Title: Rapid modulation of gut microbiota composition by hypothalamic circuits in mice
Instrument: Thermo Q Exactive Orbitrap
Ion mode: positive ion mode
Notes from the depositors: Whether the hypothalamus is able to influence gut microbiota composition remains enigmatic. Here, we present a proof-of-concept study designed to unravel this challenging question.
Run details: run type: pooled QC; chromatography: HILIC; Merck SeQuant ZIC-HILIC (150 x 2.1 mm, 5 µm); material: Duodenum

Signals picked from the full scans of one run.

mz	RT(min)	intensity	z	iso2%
148.9933	23.25	3.7e5	-	-
277.9217	23.25	6.6e4	-	-
250.9027	23.25	4.9e4	-	-
107.9668	23.30	1.1e6	-	-
123.9407	23.30	2.6e5	-	-
146.1651	23.30	1.1e5	-	-
208.9182	23.30	8.5e4	-	-
121.9744	23.30	5.2e4	-	-
82.9449	23.30	5.1e4	-	-
192.9444	23.36	2.5e5	-	-
158.9640	23.36	8.4e4	-	-
175.9541	23.36	7.0e4	-	-
227.9253	23.36	4.8e4	-	-
286.6917	23.41	4.2e4	-	-
108.0574	23.46	5.1e4	-	-
88.0757	23.52	1.2e6	-	-
61.0399	23.57	2.4e5	-	-
84.0663	23.57	3.9e4	-	-
114.0622	23.57	3.9e4	-	-
226.0119	23.63	6.3e5	1	34
150.0583	23.63	5.2e5	-	-
141.1134	23.63	4.8e5	-	-
83.0579	23.63	3.5e5	-	-
84.0574	23.63	3.5e5	-	-
83.0401	23.63	1.2e5	-	-
215.9835	23.63	1.1e5	-	-
217.9793	23.63	6.0e4	-	-
213.9416	23.63	4.1e4	-	-
252.9726	23.63	4.0e4	-	-
199.0011	23.68	6.8e5	1	40
139.9878	23.68	5.6e5	-	-
201.9756	23.68	2.9e5	-	-
141.9833	23.68	2.1e5	-	-
203.9710	23.68	1.2e5	-	-
81.0473	23.68	9.8e4	-	-
211.9463	23.68	8.6e4	-	-
143.9584	23.68	6.5e4	-	-
140.9956	23.68	6.0e4	-	-
244.9975	23.68	5.9e4	-	-
174.9567	23.68	5.2e4	-	-
332.9163	23.68	4.8e4	-	-
334.9110	23.68	4.4e4	-	-
202.9941	23.68	3.7e4	-	-
181.0143	23.73	2.7e5	1	36
111.0202	23.73	9.5e4	-	-
182.0221	23.73	7.9e4	-	-
131.5335	23.73	7.6e4	-	-
188.9784	23.73	7.5e4	-	-
330.9151	23.73	5.0e4	-	-
112.0179	23.73	3.8e4	-	-
75.0917	23.90	4.6e4	-	-
108.0574	24.06	5.0e4	-	-
238.9070	24.06	3.7e4	-	-
88.0757	24.11	1.3e6	-	-
141.1134	24.11	4.5e5	-	-
243.0020	24.11	1.6e5	-	-
110.0600	24.11	1.2e5	-	-
82.0527	24.11	4.9e4	-	-
114.0702	24.11	3.6e4	-	-
150.0583	24.38	3.7e5	-	-
116.0706	24.43	8.5e5	-	-
74.0601	24.43	6.6e5	-	-
82.0481	24.43	6.1e5	-	-
135.0028	24.49	5.5e4	-	-
96.0573	24.49	4.3e4	-	-
84.0574	24.59	3.7e5	-	-
62.0603	24.59	1.7e5	-	-
195.9934	24.59	4.2e4	-	-
123.0553	24.65	5.9e5	-	-
83.0577	24.65	3.5e5	-	-
83.0804	24.70	1.3e5	-	-
64.0160	24.81	1.5e6	-	-
141.1134	24.86	4.2e5	-	-
134.0633	24.86	8.9e4	-	-
225.2072	24.92	1.1e5	-	-
95.0637	24.97	4.2e4	-	-
61.0399	25.02	2.3e5	-	-
60.0447	25.02	1.7e5	-	-
175.9541	25.02	6.2e4	-	-
84.0574	25.08	4.1e5	-	-
83.0403	25.08	1.4e5	-	-
79.9897	25.13	4.4e5	-	-
94.0525	25.13	4.1e5	-	-
82.0526	25.13	7.1e4	-	-
88.0756	25.18	9.9e5	-	-
142.9480	25.24	7.4e4	-	-
206.0552	25.24	6.2e4	-	-
88.0757	25.35	9.1e5	-	-
84.0574	25.35	4.4e5	-	-
61.0399	25.35	2.4e5	-	-
60.0447	25.35	2.0e5	-	-
82.0526	25.35	6.9e4	-	-
81.0640	25.35	4.8e4	-	-
227.9254	25.35	4.1e4	-	-
83.0808	25.40	1.7e5	-	-
61.0399	25.51	2.2e5	-	-
110.0599	25.51	8.8e4	-	-
60.0447	25.56	2.1e5	-	-
60.0810	25.56	2.0e5	-	-
277.9217	25.56	7.1e4	-	-
